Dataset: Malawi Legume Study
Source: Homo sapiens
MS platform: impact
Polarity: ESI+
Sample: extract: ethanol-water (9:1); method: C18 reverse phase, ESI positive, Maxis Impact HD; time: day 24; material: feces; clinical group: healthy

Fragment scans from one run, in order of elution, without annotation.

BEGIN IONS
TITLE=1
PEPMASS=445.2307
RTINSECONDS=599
90.978 25
177.028 13
191.014 17
195.969 25
214.111 11
226.951 16
231.031 14
255.068 12
263.953 12
315.105 31
333.116 13
349.950 12
361.031 11
399.232 38
400.015 14
443.165 14
443.256 25
443.333 100
END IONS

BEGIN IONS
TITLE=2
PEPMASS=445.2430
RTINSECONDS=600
105.002 3
170.033 4
175.064 5
179.067 7
183.064 4
241.030 4
259.035 5
263.958 4
315.095 7
326.072 3
333.107 5
335.120 3
389.176 14
399.228 6
399.938 4
443.288 11
443.335 40
445.237 100
END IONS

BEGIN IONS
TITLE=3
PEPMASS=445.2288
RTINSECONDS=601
104.006 8
112.041 8
179.065 13
197.075 11
255.117 13
259.033 10
263.263 8
263.955 10
312.965 9
315.099 25
316.092 8
341.197 14
345.177 18
389.169 11
399.231 15
443.230 12
443.298 12
443.336 100
END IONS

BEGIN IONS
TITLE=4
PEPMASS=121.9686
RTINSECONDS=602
94.065 2
95.064 2
95.086 2
103.957 1
121.966 100
END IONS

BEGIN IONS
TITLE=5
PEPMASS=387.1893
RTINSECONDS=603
80.947 35
141.089 22
168.025 28
169.029 17
191.009 17
200.085 17
216.142 23
216.926 18
250.884 32
250.968 23
255.127 30
263.963 37
269.132 18
341.165 18
385.183 61
385.219 21
385.252 100
385.290 64
END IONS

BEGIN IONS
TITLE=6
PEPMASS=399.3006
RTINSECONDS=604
101.069 77
104.009 53
109.100 56
133.101 63
156.901 53
179.102 60
189.167 67
283.258 67
311.278 53
330.168 58
331.142 79
331.221 53
333.085 51
356.247 53
397.113 51
397.182 100
397.283 93
397.335 65
END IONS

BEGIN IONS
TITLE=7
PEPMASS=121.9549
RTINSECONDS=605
82.055 84
83.060 100
95.057 90
103.954 97
105.042 61
109.041 58
END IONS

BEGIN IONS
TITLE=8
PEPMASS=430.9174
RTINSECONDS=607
90.975 37
156.985 6
158.962 43
161.017 11
165.061 9
165.084 7
226.951 100
227.945 6
228.963 6
260.955 6
279.048 6
294.936 13
319.997 9
365.145 15
387.058 6
415.265 7
428.310 11
429.285 62
END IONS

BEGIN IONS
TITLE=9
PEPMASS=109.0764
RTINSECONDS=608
108.081 13
109.055 9
109.076 100
109.129 6
END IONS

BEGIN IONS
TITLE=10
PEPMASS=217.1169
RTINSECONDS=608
80.948 100
82.946 25
83.085 15
90.977 71
119.056 13
122.055 15
123.052 14
147.997 10
162.097 33
173.092 16
175.090 18
200.115 12
200.140 11
201.076 11
END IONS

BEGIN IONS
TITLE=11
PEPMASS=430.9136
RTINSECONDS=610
90.977 35
108.989 8
140.979 10
158.961 19
226.950 100
263.014 14
294.934 8
296.038 10
301.009 10
313.144 10
322.069 7
362.927 9
365.135 22
428.302 24
428.354 11
429.170 10
429.288 53
429.379 12
END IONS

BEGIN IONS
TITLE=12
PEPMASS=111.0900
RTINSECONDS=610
97.008 7
109.019 10
109.071 5
111.092 100
END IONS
